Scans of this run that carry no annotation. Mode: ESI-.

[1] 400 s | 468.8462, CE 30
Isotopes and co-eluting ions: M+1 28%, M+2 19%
strong (>30%): 202.0788 203.0865
medium (5-30%): 78.9592 96.9702 201.0713 414.8157
weak (<5%): 74.9414 108.9056 161.8411 234.9138 432.8250

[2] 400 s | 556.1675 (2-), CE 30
strong (>30%): 202.0788 203.0858
medium (5-30%): 201.0721 339.0850 450.1205
weak (<5%): 128.0355 131.5556 166.3696 322.1102 493.2102

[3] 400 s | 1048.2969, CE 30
strong (>30%): 202.0788 203.0867
medium (5-30%): 201.0717 202.1019
weak (<5%): 142.0219 203.0307 226.1205 678.4313 972.1969

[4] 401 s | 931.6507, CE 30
strong (>30%): 202.0788 203.0868
medium (5-30%): 201.0709 305.5930 793.3889 903.8708 904.3828

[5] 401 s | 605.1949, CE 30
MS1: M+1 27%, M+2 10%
strong (>30%): 202.0788 203.0860
medium (5-30%): 179.0566 201.0713 202.0552 202.1022 221.0689 383.1196
weak (<5%): 86.0389 89.0247 96.9696 101.0241 254.1187 311.8052 458.3652 544.5886

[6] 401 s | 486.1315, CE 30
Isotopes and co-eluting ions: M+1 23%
strong (>30%): 202.0788 203.0864
medium (5-30%): 78.9590 96.9697 201.0708 202.0552 202.1021 370.8664 414.8133
weak (<5%): 115.9730 289.1199 446.2990

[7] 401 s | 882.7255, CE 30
strong (>30%): 202.0788 203.0864
medium (5-30%): 201.0722
weak (<5%): 174.9484 202.1020 580.4709 713.4453

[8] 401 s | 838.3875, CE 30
strong (>30%): 202.0788 203.0867
medium (5-30%): 201.0709
weak (<5%): 128.0351 202.1021 224.1053 325.6545 383.0906 424.0703

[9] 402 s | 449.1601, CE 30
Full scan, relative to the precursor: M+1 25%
strong (>30%): 202.0788 203.0862
medium (5-30%): 201.0709 202.0552
weak (<5%): 78.9592 138.9986 161.9407 249.1250 267.1348 271.9775 294.0371

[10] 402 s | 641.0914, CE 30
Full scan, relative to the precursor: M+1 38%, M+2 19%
strong (>30%): 202.0788 203.0861
medium (5-30%): 94.9973 201.0710
weak (<5%): 108.8524 173.0257 202.0569 296.9254 444.0503

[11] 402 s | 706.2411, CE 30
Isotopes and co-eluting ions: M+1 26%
strong (>30%): 202.0788 203.0856
medium (5-30%): 179.0564 201.0712 221.0680 383.1172
weak (<5%): 96.9700 113.0247 619.0532

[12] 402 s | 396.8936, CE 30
strong (>30%): 202.0788 203.0863
medium (5-30%): 78.9590 201.0709 258.8860 276.8979 378.8882
weak (<5%): 82.9490 96.9696 149.1251 229.9307 290.9169 360.9820

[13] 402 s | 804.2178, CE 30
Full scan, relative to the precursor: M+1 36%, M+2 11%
strong (>30%): 96.9695 202.0788 203.0865
medium (5-30%): 179.0569 201.0713 202.1014 221.0656 383.1192 545.1744
weak (<5%): 113.0247 161.0459 181.8823 310.8847 674.9250

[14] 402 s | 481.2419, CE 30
strong (>30%): 202.0788 203.0865
medium (5-30%): 78.9593 96.9693 158.9254 201.0714 202.1021
weak (<5%): 189.0189 402.0118

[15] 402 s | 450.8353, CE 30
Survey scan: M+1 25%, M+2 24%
strong (>30%): 202.0788 203.0864
medium (5-30%): 78.9592 96.9700 201.0718 414.8163
weak (<5%): 89.0766 95.1061 108.1105 229.7987 255.7349 289.9187 329.1919 435.7997

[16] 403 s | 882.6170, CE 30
strong (>30%): 202.0788 203.0866
medium (5-30%): 174.9466 201.0725
weak (<5%): 96.9702 202.1016 404.1076

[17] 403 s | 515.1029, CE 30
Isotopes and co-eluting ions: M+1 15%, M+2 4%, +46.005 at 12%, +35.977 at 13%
strong (>30%): 202.0788 203.0862
medium (5-30%): 201.0715 202.1021 224.0693
weak (<5%): 78.9590 96.9704 236.7901 239.8694 258.0560 306.0132

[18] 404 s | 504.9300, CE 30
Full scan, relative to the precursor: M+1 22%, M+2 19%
strong (>30%): 202.0788 203.0865
medium (5-30%): 78.9594 96.9702 111.0093 158.9256 176.9358 201.0714 260.8612 278.8720 374.8941 392.9059 408.0163 426.0232 486.9202 504.9337
weak (<5%): 126.0430 126.0553 234.9133 322.0031

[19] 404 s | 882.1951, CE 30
strong (>30%): 202.0788 203.0858
medium (5-30%): 96.9700 174.9467 201.0717
weak (<5%): 134.1049 202.0553 657.1351

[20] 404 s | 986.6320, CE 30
strong (>30%): 202.0788 203.0861
medium (5-30%): 128.0353 201.0717
weak (<5%): 850.3337

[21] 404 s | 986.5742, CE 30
strong (>30%): 202.0788 203.0874
medium (5-30%): 201.0727 212.2902 321.5125 361.5423 828.9005 855.3968

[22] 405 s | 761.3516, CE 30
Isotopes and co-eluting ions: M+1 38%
strong (>30%): 202.0788 203.0861
medium (5-30%): 201.0714
weak (<5%): 377.8169

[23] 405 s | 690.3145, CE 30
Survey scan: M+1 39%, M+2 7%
strong (>30%): 202.0788 203.0864
medium (5-30%): 96.9700 201.0700
weak (<5%): 78.9595 82.0014 98.0951 410.8056 546.2861 552.2779

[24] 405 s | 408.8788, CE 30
strong (>30%): 202.0788 203.0863
medium (5-30%): 78.9590 96.9695 201.0721 372.8578
weak (<5%): 174.9472 373.8580

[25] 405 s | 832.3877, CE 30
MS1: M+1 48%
strong (>30%): 202.0788 203.0860
medium (5-30%): 201.0722
weak (<5%): 96.9695

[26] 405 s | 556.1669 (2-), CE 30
strong (>30%): 202.0788 203.0865
medium (5-30%): 128.0361 201.0714
weak (<5%): 202.0571 339.0823 450.1192 779.7108

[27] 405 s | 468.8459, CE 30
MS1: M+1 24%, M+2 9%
strong (>30%): 202.0788 203.0864
medium (5-30%): 78.9590 201.0715
weak (<5%): 96.9699 414.8146 432.8281

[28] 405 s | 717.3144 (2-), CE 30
strong (>30%): 202.0788 203.0865
medium (5-30%): 201.0720 579.2811
weak (<5%): 150.5471 233.2901 308.5869

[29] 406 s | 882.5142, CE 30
strong (>30%): 202.0788 203.0860
medium (5-30%): 174.9466 201.0719
weak (<5%): 96.9700

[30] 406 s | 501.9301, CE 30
strong (>30%): 202.0788 203.0863
medium (5-30%): 111.0086 201.0725 278.8726
weak (<5%): 78.9594

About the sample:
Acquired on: Thermo Orbitrap Exploris 120
Sample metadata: run type: pooled QC; chromatography: HILIC; ACQUITY UPLC BEH Amide (150 x 2.1 mm, 1.7 μm); material: Tumor cells
Data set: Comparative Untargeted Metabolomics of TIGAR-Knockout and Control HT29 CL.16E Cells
